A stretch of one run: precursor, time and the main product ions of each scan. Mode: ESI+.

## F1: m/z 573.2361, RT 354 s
179.029 <66>
219.016 <74>
232.068 <83>
299.132 <69>
415.287 <98>
431.260 <93>
437.261 <999>
438.265 <155>
506.263 <171>
554.963 <69>

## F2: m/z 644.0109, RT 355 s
309.132 <146>
415.282 <191>
437.269 <999>
438.270 <273>
438.533 <134>
458.850 <117>
505.245 <464>
573.237 <161>
575.238 <121>
597.029 <161>

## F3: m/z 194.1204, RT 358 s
77.039 <74>
105.071 <90>
107.048 <899>
108.053 <199>
135.045 <999>
136.050 <43>
146.818 <59>
152.048 <70>

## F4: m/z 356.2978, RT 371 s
95.087 <807>
101.042 <756>
105.074 <692>
109.100 <756>
161.138 <871>
172.014 <692>
175.158 <819>
185.131 <999>
235.172 <871>
243.181 <730>

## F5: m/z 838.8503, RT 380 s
90.977 <102>
200.959 <210>
216.922 <97>
226.953 <999>
300.902 <149>
313.221 <171>
320.855 <94>
362.925 <676>
378.916 <135>
530.876 <113>

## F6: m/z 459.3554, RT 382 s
164.932 <97>
184.893 <389>
212.934 <78>
265.074 <83>
275.027 <111>
282.881 <111>
343.139 <83>
350.123 <92>
400.267 <86>
459.357 <999>

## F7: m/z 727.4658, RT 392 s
184.888 <226>
192.150 <135>
264.934 <172>
289.030 <120>
320.863 <135>
394.314 <166>
437.203 <169>
669.552 <120>
699.050 <117>
727.459 <999>

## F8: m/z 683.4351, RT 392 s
90.978 <198>
128.956 <150>
273.019 <109>
346.266 <96>
404.799 <91>
433.099 <107>
466.860 <85>
511.239 <89>
647.427 <111>
683.437 <999>

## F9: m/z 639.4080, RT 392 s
151.033 <52>
174.960 <69>
183.102 <77>
226.952 <270>
227.952 <66>
296.079 <62>
302.894 <50>
437.266 <125>
551.294 <87>
639.408 <999>

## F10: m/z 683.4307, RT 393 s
171.116 <43>
184.923 <51>
200.104 <78>
200.953 <56>
226.942 <46>
345.225 <47>
463.372 <73>
593.354 <57>
594.286 <44>
683.433 <999>

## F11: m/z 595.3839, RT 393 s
158.959 <138>
184.886 <87>
189.020 <85>
200.953 <293>
252.877 <250>
257.102 <93>
310.930 <98>
312.297 <85>
320.865 <286>
595.383 <999>

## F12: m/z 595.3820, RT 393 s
157.085 <95>
158.965 <187>
184.890 <351>
213.055 <115>
252.877 <157>
311.298 <203>
312.327 <236>
320.864 <99>
346.791 <97>
595.380 <999>

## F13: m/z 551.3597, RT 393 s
90.978 <185>
197.112 <71>
235.069 <105>
258.111 <93>
265.267 <109>
293.136 <99>
303.791 <93>
490.335 <90>
535.190 <74>
551.360 <999>

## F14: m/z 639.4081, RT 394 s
83.085 <75>
84.966 <80>
200.952 <278>
215.098 <105>
216.927 <72>
257.044 <78>
337.890 <73>
361.328 <75>
637.344 <82>
639.414 <999>

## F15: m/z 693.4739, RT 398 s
122.035 <98>
158.965 <180>
200.952 <200>
216.929 <95>
226.953 <362>
301.953 <95>
360.326 <159>
420.894 <111>
482.161 <87>
693.478 <999>

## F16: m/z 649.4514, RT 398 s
107.968 <113>
121.026 <84>
174.954 <92>
210.052 <107>
226.946 <131>
238.937 <125>
252.875 <84>
310.925 <180>
647.545 <84>
649.453 <999>

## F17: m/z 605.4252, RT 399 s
128.952 <156>
200.953 <999>
224.880 <128>
224.973 <74>
226.957 <116>
310.921 <72>
336.920 <76>
421.210 <79>
603.401 <136>
605.421 <786>

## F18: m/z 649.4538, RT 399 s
174.949 <108>
200.954 <563>
310.923 <125>
323.147 <110>
337.192 <130>
446.921 <125>
462.903 <105>
549.376 <138>
598.871 <128>
649.448 <999>

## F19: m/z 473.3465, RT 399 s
90.961 <61>
163.146 <57>
187.146 <54>
200.954 <341>
201.956 <67>
213.048 <59>
289.083 <70>
387.252 <56>
429.340 <56>
473.346 <999>

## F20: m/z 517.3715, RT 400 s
129.956 <96>
135.001 <67>
206.085 <66>
264.848 <61>
264.936 <76>
277.148 <77>
285.267 <57>
320.863 <62>
399.788 <62>
517.377 <999>

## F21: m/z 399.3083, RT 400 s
83.086 <66>
101.051 <113>
235.167 <84>
258.176 <95>
311.294 <54>
316.264 <48>
357.152 <50>
358.150 <77>
396.431 <95>
399.309 <999>

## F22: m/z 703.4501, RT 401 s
90.977 <252>
158.964 <242>
200.948 <92>
226.953 <999>
227.956 <110>
252.869 <76>
281.136 <68>
362.856 <84>
362.932 <150>
703.456 <152>

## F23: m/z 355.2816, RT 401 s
80.946 <81>
86.095 <83>
105.020 <144>
113.041 <201>
147.122 <93>
149.065 <100>
168.983 <85>
184.889 <116>
275.202 <104>
355.281 <999>

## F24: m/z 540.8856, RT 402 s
90.977 <65>
158.969 <68>
184.889 <62>
200.953 <999>
226.877 <66>
256.262 <276>
284.305 <104>
294.860 <75>
311.296 <201>
312.299 <138>

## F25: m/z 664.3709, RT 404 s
90.977 <83>
176.977 <83>
184.893 <106>
226.950 <301>
252.874 <106>
430.817 <86>
456.868 <109>
608.301 <95>
621.359 <105>
664.366 <999>

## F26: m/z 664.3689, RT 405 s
90.975 <145>
184.884 <120>
200.952 <183>
226.954 <180>
252.874 <384>
320.858 <216>
390.324 <136>
439.206 <145>
633.349 <145>
664.372 <999>

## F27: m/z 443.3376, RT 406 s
80.951 <66>
128.952 <68>
233.189 <68>
302.185 <51>
376.315 <98>
377.251 <102>
383.000 <63>
389.355 <48>
441.259 <84>
443.332 <999>

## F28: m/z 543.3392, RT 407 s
200.952 <999>
256.268 <304>
283.265 <192>
311.294 <444>
312.298 <233>
407.242 <992>
409.246 <188>
476.302 <284>
540.530 <202>
543.343 <425>

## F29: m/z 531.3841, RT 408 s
83.059 <73>
84.066 <120>
90.977 <217>
158.965 <220>
205.047 <65>
283.265 <153>
283.286 <114>
284.263 <112>
304.090 <68>
531.387 <999>

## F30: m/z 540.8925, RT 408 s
90.978 <101>
200.952 <999>
252.874 <79>
256.265 <211>
283.265 <127>
284.292 <171>
285.303 <134>
311.293 <294>
407.243 <248>
476.298 <118>

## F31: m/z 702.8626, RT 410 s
90.976 <129>
158.963 <179>
200.951 <127>
226.952 <999>
362.846 <53>
362.930 <186>
430.837 <45>
627.386 <43>

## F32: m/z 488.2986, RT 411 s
90.976 <184>
128.958 <55>
216.930 <65>
222.903 <64>
357.165 <84>
432.236 <115>
434.249 <101>
485.356 <66>
486.286 <94>
488.302 <999>

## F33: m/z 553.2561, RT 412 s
90.977 <27>
128.952 <37>
158.959 <41>
226.956 <47>
311.290 <31>
419.182 <78>
420.184 <26>
550.628 <157>
551.638 <86>
553.256 <999>

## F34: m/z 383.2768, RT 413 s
137.097 <75>
177.137 <104>
208.138 <118>
224.097 <77>
224.902 <68>
245.085 <70>
294.985 <79>
337.093 <72>
366.289 <104>
383.274 <999>

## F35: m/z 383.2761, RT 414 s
178.082 <72>
182.890 <67>
184.890 <78>
193.137 <76>
194.024 <59>
322.312 <132>
323.142 <89>
341.415 <69>
383.277 <999>

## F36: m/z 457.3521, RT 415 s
89.970 <125>
92.982 <95>
95.090 <88>
124.939 <84>
128.954 <114>
181.079 <99>
184.888 <290>
252.876 <193>
455.191 <107>
457.351 <999>

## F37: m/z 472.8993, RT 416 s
90.976 <136>
128.147 <117>
140.084 <98>
162.077 <101>
175.033 <115>
200.951 <999>
240.229 <117>
431.831 <161>
471.257 <145>
471.329 <952>

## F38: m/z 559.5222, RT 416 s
80.947 <59>
90.975 <96>
158.961 <108>
216.925 <99>
226.955 <81>
256.266 <58>
284.826 <58>
352.908 <47>
353.262 <67>
559.518 <999>

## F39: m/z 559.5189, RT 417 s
80.950 <110>
90.977 <189>
128.953 <110>
158.967 <66>
200.951 <116>
226.956 <109>
357.151 <123>
441.220 <49>
523.793 <70>
559.514 <999>

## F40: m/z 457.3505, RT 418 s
184.890 <359>
185.888 <110>
232.925 <65>
283.264 <60>
315.152 <71>
320.864 <93>
343.167 <54>
375.231 <65>
455.437 <64>
457.349 <999>

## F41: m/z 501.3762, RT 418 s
90.977 <926>
158.964 <912>
184.889 <419>
226.952 <906>
227.958 <83>
240.238 <183>
252.879 <340>
253.884 <100>
438.220 <107>
501.383 <999>

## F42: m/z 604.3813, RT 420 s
158.965 <14>
200.953 <105>
474.249 <17>
492.256 <12>
546.324 <10>
548.321 <121>
549.318 <17>
550.330 <11>
602.361 <71>
604.382 <999>

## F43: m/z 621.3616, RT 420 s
200.951 <123>
393.969 <148>
413.974 <79>
415.971 <92>
455.991 <109>
475.998 <149>
477.987 <129>
540.006 <460>
558.021 <141>
621.358 <999>

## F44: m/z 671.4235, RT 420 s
200.954 <606>
226.956 <288>
360.214 <820>
361.221 <190>
407.240 <687>
408.245 <248>
604.385 <999>
605.390 <408>
669.465 <157>
671.426 <792>

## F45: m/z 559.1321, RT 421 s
90.977 <74>
158.970 <50>
184.889 <52>
216.927 <40>
223.069 <42>
226.954 <133>
283.270 <58>
311.292 <46>
357.065 <46>
559.131 <999>

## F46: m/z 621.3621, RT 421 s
351.959 <52>
393.971 <96>
415.972 <68>
475.991 <52>
477.991 <103>
519.297 <69>
521.308 <91>
540.008 <310>
558.024 <82>
621.360 <999>

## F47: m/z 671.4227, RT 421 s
200.953 <241>
360.215 <784>
361.219 <221>
407.241 <864>
408.243 <154>
604.380 <999>
605.393 <298>
606.383 <67>
669.400 <61>
671.421 <971>

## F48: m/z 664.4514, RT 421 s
83.060 <999>
84.063 <108>
90.976 <119>
136.068 <89>
200.954 <193>
226.953 <265>
252.878 <141>
449.260 <77>
495.272 <83>
661.329 <80>

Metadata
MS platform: maXis
Preparation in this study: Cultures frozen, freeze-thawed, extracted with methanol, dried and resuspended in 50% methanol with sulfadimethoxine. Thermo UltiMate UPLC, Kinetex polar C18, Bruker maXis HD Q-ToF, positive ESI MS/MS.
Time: 72 h anaerobic incubation
Method: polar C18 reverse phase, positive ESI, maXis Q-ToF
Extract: methanol
Run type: medium control
Medium: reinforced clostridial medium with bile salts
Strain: Propionibacterium acnes HL037PA2
Dataset: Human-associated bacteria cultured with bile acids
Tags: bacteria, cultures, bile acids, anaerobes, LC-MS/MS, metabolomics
